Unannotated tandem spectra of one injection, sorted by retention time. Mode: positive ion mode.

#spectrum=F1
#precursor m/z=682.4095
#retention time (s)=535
Ion m/z,abundance
184.8896,4
256.2617,4
625.3824,4
682.4059,100

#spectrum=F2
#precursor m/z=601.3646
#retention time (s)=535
Ion m/z,abundance
318.2172,1
319.2162,1
407.2071,1
598.3980,2
598.4547,9
599.3694,1
599.4514,5
601.3649,100

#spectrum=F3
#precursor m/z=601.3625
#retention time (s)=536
Ion m/z,abundance
184.8882,3
598.4528,16
599.4606,8
601.3622,100

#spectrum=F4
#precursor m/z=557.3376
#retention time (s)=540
Ion m/z,abundance
121.1009,4
163.1462,3
173.1364,4
184.8881,6
185.8887,5
189.1633,4
233.1924,3
259.2030,4
415.3418,3
555.4318,4
557.3375,100

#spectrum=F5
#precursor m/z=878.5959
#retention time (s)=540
Ion m/z,abundance
254.2102,1
875.5856,1
876.5175,1
878.5958,100

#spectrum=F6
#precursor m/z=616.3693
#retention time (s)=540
Ion m/z,abundance
125.9899,14
168.0012,11
184.8884,8
269.9350,9
291.9386,7
335.2190,8
337.2365,46
339.2488,18
346.7865,7
349.9595,10
351.9563,9
391.9655,9
393.9699,30
413.9733,14
415.9750,19
431.9964,7
455.9906,17
457.9912,9
475.9943,21
477.9879,40
540.0049,100
558.0151,48
616.3755,43

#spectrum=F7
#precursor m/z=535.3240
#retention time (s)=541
Ion m/z,abundance
184.8870,17
256.2623,9
282.2777,16
283.2833,5
299.3009,5
309.2732,8
309.3012,5
495.2997,18
535.3228,100

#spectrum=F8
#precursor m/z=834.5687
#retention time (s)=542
Ion m/z,abundance
254.2130,1
255.2133,1
581.3675,1
834.5706,100

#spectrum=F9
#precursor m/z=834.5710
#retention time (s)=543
Ion m/z,abundance
184.8900,4
834.5691,100

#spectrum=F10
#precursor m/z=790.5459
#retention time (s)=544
Ion m/z,abundance
254.2101,1
284.8124,1
619.4758,1
621.4442,1
790.5458,100

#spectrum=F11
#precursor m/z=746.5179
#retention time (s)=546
Ion m/z,abundance
184.8892,1
746.5178,100

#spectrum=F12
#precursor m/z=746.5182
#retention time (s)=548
Ion m/z,abundance
744.5140,2
746.5170,100

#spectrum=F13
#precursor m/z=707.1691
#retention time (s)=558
Ion m/z,abundance
184.8887,1
207.0376,1
223.0606,1
225.0598,1
281.0518,1
282.0482,1
283.0507,1
285.0109,1
299.0600,1
300.0657,2
301.0603,1
302.0594,1
341.0217,2
342.0181,1
343.0136,1
355.0684,3
356.0704,2
357.0683,5
358.0702,2
359.0263,1
360.0253,1
361.0280,2
371.0981,1
373.0966,1
427.3112,1
430.0928,1
431.0859,1
707.1684,100

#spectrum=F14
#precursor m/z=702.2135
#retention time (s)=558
Ion m/z,abundance
73.0454,6
149.0449,8
223.0652,42
224.0635,9
225.0432,20
267.0001,22
281.0494,23
282.0555,6
285.0087,26
286.0118,10
297.0834,13
299.0634,50
300.0659,10
301.0569,6
341.0215,30
342.0190,11
343.0188,7
355.0703,100
356.0686,45
357.0656,21
359.0294,34
360.0250,11
361.0261,7
371.1017,24
372.0990,10
429.0878,20
430.0932,9
445.1153,6

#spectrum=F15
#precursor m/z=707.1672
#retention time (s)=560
Ion m/z,abundance
184.8893,3
300.0686,3
356.0712,3
361.0231,3
427.3096,2
707.1684,100

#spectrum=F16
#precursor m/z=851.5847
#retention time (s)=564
Ion m/z,abundance
352.8005,2
848.6340,2
851.5856,100

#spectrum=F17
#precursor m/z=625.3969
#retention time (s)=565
Ion m/z,abundance
477.9879,4
540.0073,12
558.0158,3
622.0292,100
623.0312,23
625.3908,6

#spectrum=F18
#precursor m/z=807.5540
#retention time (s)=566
Ion m/z,abundance
227.1995,1
284.8139,1
805.5965,2
807.5601,100

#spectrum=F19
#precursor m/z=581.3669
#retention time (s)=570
Ion m/z,abundance
97.1005,4
123.1147,2
137.1330,4
184.8886,6
252.2667,4
264.2682,32
265.2738,9
282.2772,8
307.2622,3
561.4895,4
562.4880,3
581.3644,100

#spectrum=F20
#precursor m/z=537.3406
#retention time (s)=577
Ion m/z,abundance
80.9485,3
244.8441,4
256.2636,4
281.2915,4
282.2784,25
283.2688,4
284.2916,3
299.3091,3
311.2944,3
346.7953,2
356.0714,2
497.2792,4
499.2734,7
537.3414,100

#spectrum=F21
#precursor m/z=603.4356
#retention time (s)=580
Ion m/z,abundance
68.0686,5
90.9767,5
174.0648,4
184.8901,5
187.0703,5
267.1334,25
268.1337,9
321.2379,6
324.2027,81
325.2099,16
356.1960,7
601.4211,27
601.5190,7
603.4358,100

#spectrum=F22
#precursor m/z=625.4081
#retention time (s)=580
Ion m/z,abundance
477.9897,5
540.0061,12
558.0186,4
622.0287,100
623.0322,24

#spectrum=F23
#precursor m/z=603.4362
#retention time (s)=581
Ion m/z,abundance
103.9840,4
116.9898,6
174.0626,6
267.1336,45
268.1359,6
286.8156,4
321.2395,8
324.1608,6
324.2037,76
325.2012,20
326.2200,6
356.1958,7
601.4135,22
603.4352,100

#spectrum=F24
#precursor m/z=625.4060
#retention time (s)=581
Ion m/z,abundance
393.9693,3
477.9888,4
540.0053,12
558.0183,4
622.0286,100
623.0330,23

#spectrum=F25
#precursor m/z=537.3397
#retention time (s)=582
Ion m/z,abundance
184.8881,5
281.3018,2
282.2802,32
283.2809,6
299.3038,5
355.0713,4
371.1587,2
499.2802,2
537.3399,100

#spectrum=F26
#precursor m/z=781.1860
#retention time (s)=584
Ion m/z,abundance
149.0450,1
223.0625,4
225.0582,1
266.9969,1
269.0016,1
281.0451,1
282.0485,1
285.0116,2
286.0126,1
299.0626,3
300.0605,1
301.0576,1
343.0187,1
355.0682,3
356.0685,4
357.0663,6
358.0675,2
359.0200,1
360.0304,1
361.0250,2
371.1003,1
372.0974,1
373.1009,1
431.0898,2
505.1104,1
625.4170,2
626.4162,1
781.1866,100

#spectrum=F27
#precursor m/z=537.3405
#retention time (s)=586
Ion m/z,abundance
142.9400,7
184.8874,4
256.2608,2
281.2951,4
282.2778,21
283.2836,5
299.3062,3
497.2804,2
499.2759,9
537.3391,100

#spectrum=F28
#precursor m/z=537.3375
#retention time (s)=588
Ion m/z,abundance
82.9461,3
128.9548,2
142.9386,4
184.8881,5
281.2933,6
282.2800,23
283.2842,8
299.3051,5
336.8016,3
499.2720,7
535.3313,2
537.3403,100

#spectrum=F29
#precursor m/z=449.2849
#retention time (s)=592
Ion m/z,abundance
150.0257,4
184.8887,14
187.0356,13
242.8443,5
337.1588,5
449.2866,100

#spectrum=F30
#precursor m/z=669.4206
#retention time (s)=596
Ion m/z,abundance
80.9486,4
158.9682,3
216.9205,5
284.8149,5
666.4771,4
669.4174,100

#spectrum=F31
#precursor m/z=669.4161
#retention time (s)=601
Ion m/z,abundance
201.1658,3
216.9222,5
284.8129,4
669.4207,100

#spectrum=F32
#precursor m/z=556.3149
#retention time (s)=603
Ion m/z,abundance
80.9469,6
183.0658,6
184.0745,7
184.8885,5
216.9306,4
217.0270,4
218.0361,16
219.0392,9
220.0347,7
233.0665,9
238.0472,10
248.0105,50
249.0064,4
249.0301,7
250.0051,22
252.0623,6
254.0781,4
260.0076,8
268.0327,28
270.0323,11
270.2837,7
271.2829,4
288.0392,100
289.0429,11
290.0363,18
291.0388,5
520.5139,4
538.5189,13

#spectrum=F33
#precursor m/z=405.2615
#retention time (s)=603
Ion m/z,abundance
200.1014,5
405.2620,100

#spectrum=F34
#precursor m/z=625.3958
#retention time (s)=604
Ion m/z,abundance
477.9904,4
540.0063,13
558.0185,4
622.0295,100
623.0314,25
625.3923,9

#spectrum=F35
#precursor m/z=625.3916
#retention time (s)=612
Ion m/z,abundance
393.9699,4
475.9936,3
477.9914,5
540.0062,14
541.0086,4
558.0144,4
622.0292,100
623.0325,26
625.3934,14

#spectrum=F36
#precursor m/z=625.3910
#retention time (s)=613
Ion m/z,abundance
393.9720,3
455.9862,3
477.9891,6
540.0054,13
558.0150,3
622.0287,100
623.0310,26
625.3914,13

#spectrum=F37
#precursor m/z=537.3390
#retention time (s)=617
Ion m/z,abundance
184.8903,5
206.8941,2
281.0488,3
281.3022,4
282.2810,22
283.2788,4
299.3011,8
300.3080,3
341.0128,2
355.0716,2
363.7918,2
499.2829,2
537.3406,100

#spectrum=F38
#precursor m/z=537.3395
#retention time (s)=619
Ion m/z,abundance
184.8882,2
199.0952,2
200.9534,2
281.2980,2
282.2808,22
283.2811,4
299.3059,5
453.7817,3
535.2900,2
537.3403,100

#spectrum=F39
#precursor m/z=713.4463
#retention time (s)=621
Ion m/z,abundance
216.9217,12
414.2975,3
713.4448,100

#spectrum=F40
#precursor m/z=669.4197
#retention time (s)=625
Ion m/z,abundance
216.9230,4
628.4396,2
667.4500,20
667.7885,18
669.4196,100

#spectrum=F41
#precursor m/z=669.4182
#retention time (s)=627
Ion m/z,abundance
82.9458,3
158.9636,5
216.9209,7
629.4506,3
667.4520,34
667.7127,2
667.7851,38
669.4199,100

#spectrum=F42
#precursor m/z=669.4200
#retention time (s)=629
Ion m/z,abundance
80.9489,2
216.9216,4
226.9471,2
629.4494,2
667.4534,36
667.7861,36
669.4199,100

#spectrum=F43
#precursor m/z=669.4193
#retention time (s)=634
Ion m/z,abundance
158.9632,2
226.9488,2
629.4548,2
667.4522,8
667.7814,6
669.4188,100

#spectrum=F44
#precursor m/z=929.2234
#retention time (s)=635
Ion m/z,abundance
216.9258,10
223.0623,16
224.0632,6
281.0512,13
285.0095,10
297.0810,8
299.0637,25
300.0573,7
301.0562,8
341.0123,13
343.0132,18
355.0695,66
356.0707,42
357.0700,41
358.0714,7
359.0254,20
360.0343,7
361.0221,7
362.0299,6
371.0993,24
372.1022,14
373.0985,13
429.0888,20
430.0908,18
431.0874,14
432.0882,11
447.1164,7
929.2284,100

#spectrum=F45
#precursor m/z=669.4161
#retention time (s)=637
Ion m/z,abundance
158.9652,2
216.9202,5
226.9515,7
667.4396,4
669.4188,100

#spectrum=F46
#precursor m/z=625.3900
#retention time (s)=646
Ion m/z,abundance
393.9724,4
475.9931,5
477.9839,5
540.0057,15
541.0052,4
558.0177,4
622.0292,100
623.0305,22
625.3917,44

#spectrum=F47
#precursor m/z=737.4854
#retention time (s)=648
Ion m/z,abundance
80.9481,26
82.9456,5
226.9491,4
419.2518,13
669.4112,8
675.4891,9
676.4965,14
677.5056,6
679.5282,27
680.5292,16
681.5339,5
701.5095,100
702.5120,81
703.5208,14
704.5261,4
734.4568,7
735.4463,7
737.4805,18

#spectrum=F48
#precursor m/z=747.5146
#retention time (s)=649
Ion m/z,abundance
419.2535,14
420.2603,3
676.4872,6
701.5079,100
702.5115,61
703.5146,16
704.5232,4

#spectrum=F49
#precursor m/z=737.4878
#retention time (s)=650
Ion m/z,abundance
80.9479,17
82.9442,7
419.2518,14
669.4080,6
675.4921,13
676.4926,13
677.4995,5
679.5279,20
680.5262,17
701.5095,100
702.5134,69
703.5182,14
734.4609,3
735.4503,4
735.4930,4
737.4843,11

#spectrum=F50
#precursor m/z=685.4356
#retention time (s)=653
Ion m/z,abundance
685.4359,100

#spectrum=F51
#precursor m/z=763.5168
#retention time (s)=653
Ion m/z,abundance
101.0702,100
102.0736,7
419.2570,5
701.5081,16
702.5131,15
703.5197,5
760.4705,3
760.5855,3
761.4632,4

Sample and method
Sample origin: Homo sapiens
MS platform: maXis
Preparation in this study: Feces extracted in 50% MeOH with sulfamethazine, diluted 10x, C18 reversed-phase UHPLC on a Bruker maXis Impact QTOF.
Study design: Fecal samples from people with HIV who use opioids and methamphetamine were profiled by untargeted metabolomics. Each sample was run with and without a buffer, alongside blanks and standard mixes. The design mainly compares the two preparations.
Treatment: no buffer
Extract: 50% methanol
Clinical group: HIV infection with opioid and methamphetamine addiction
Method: C18 RP-UHPLC, Bruker maXis Impact
Material: feces
Project: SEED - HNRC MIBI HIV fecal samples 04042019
